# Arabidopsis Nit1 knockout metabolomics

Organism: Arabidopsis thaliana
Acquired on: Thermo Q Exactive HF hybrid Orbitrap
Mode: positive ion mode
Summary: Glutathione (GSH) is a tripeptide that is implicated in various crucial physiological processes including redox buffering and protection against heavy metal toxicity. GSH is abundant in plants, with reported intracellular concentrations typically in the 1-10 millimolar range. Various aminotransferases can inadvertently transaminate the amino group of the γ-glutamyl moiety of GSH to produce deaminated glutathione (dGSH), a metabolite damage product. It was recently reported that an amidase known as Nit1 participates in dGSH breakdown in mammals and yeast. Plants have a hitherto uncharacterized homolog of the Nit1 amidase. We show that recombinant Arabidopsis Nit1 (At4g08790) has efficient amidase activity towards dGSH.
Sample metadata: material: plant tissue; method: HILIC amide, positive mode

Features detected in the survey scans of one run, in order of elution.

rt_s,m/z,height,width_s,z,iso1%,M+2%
354,130.0500,3.9e6,19,-,-,-
354,374.1449,3.0e6,4,1,18,-
354,287.0553,2.1e6,4,1,20,-
354,367.1690,2.0e6,3,1,24,-
354,339.1080,1.8e6,3,1,18,-
354,66.1279,1.5e6,2,-,-,-
354,84.0445,1.4e6,38,-,-,-
354,573.2715,1.3e6,2,-,-,-
354,386.2027,1.3e6,6,1,27,-
354,449.1084,1.3e6,4,-,-,-
355,235.1443,1.4e6,3,1,14,-
356,219.1164,1.7e6,3,-,-,-
356,128.1435,1.5e6,4,-,-,-
356,541.3592,1.4e6,6,1,37,-
357,175.1483,1.2e7,3,1,14,-
357,381.2025,4.2e6,3,1,25,-
357,236.1317,2.0e6,5,-,-,-
357,354.1763,1.1e7,3,1,16,3
357,100.0759,6.9e6,3,-,-,-
357,321.1446,2.6e6,6,1,20,-
357,383.1277,2.4e6,3,-,-,-
357,140.0708,1.3e6,8,-,-,-
357,245.1863,1.2e6,6,-,-,-
357,158.0272,4.3e6,4,1,8,-
358,221.0845,5.4e6,3,1,10,3
358,496.1060,4.7e6,3,1,21,8
358,478.2132,1.8e6,3,1,29,-
358,344.1029,1.5e6,5,-,-,-
358,366.1012,1.4e6,3,1,9,-
358,558.1910,1.3e6,3,1,30,-
359,147.0476,1.1e7,5,1,6,4
359,479.0795,4.4e6,3,1,19,9
359,381.1122,2.7e6,3,1,18,-
359,119.0527,1.8e6,2,-,-,-
359,99.7785,1.5e6,3,-,-,-
359,380.1040,1.2e6,3,-,-,-
359,448.2026,1.5e6,2,1,35,-
360,355.1869,1.1e7,2,1,19,2
360,222.0799,1.6e6,13,-,-,-
360,461.2388,1.4e6,3,1,21,-
360,485.1659,9.8e6,6,1,24,5
360,483.1220,3.7e6,3,1,19,-
360,418.1920,1.5e6,2,1,34,-
360,174.0374,1.4e6,3,-,-,-
360,449.0689,3.6e6,3,1,17,8
360,189.0483,1.8e6,3,-,-,-
360,351.1016,1.5e6,3,1,19,-
361,259.1234,9.5e6,2,1,20,-
361,635.2719,4.3e6,3,1,41,10
361,377.1461,2.9e6,2,1,20,-
361,498.0930,2.8e6,3,1,23,-
361,388.1243,1.4e6,3,1,14,-
361,309.1006,1.3e6,14,-,-,-
362,148.0251,1.2e7,3,1,5,9
362,328.0887,3.2e6,3,1,12,7
362,279.1343,8.7e6,5,1,13,-
362,104.1071,4.1e6,4,-,-,-
362,352.1607,1.8e6,3,1,12,-
362,471.2707,1.3e6,3,1,25,-
362,141.0869,1.9e6,5,1,5,-
362,234.0989,1.4e6,3,-,-,-
363,502.1925,8.7e6,3,1,26,6
363,367.1691,3.4e6,4,1,26,5
363,243.1456,1.6e6,4,-,-,-
363,684.2508,1.5e6,3,1,29,-
363,387.1402,1.5e6,3,1,14,-
364,190.0501,1.1e7,2,1,11,-
364,360.1658,6.8e6,4,1,18,-
364,523.1219,3.0e6,2,1,23,10
364,507.1479,2.9e6,3,1,23,-
364,529.2037,1.3e6,3,-,-,-
364,325.1034,8.0e6,2,1,16,-
364,132.1021,2.6e6,4,1,8,-
364,118.0864,1.5e6,19,-,-,-
365,355.1869,1.0e7,2,1,20,3
365,516.1805,4.9e6,3,1,30,-
365,160.1333,3.3e6,2,1,10,-
365,335.1241,1.6e6,3,1,23,-
365,379.0431,1.4e6,4,1,17,-
365,148.0606,1.4e6,8,-,-,-
365,294.1551,1.3e6,4,1,16,-
365,156.1133,4.1e6,7,1,8,-
365,465.1874,2.2e6,3,1,20,-
365,568.2604,1.4e6,3,1,23,-
366,418.1362,2.0e6,3,-,-,-
366,262.1189,1.5e6,3,1,14,-
366,581.1805,1.4e6,3,1,32,-
366,207.1382,1.3e6,4,1,14,-
367,472.1609,7.9e6,5,1,26,6
367,503.1747,2.1e6,5,1,24,-
367,114.0915,2.1e6,4,-,-,-
367,170.0927,2.1e6,4,1,9,-
367,340.1430,2.0e6,3,1,15,60
367,356.1343,1.8e6,3,1,16,-
367,144.9823,1.4e6,26,-,-,-
367,563.1701,1.4e6,3,1,29,-
367,501.1873,1.4e6,2,-,-,-
367,178.0899,1.4e6,3,-,-,-
367,481.2048,1.3e6,3,1,28,-
367,174.1370,3.9e6,3,1,5,-
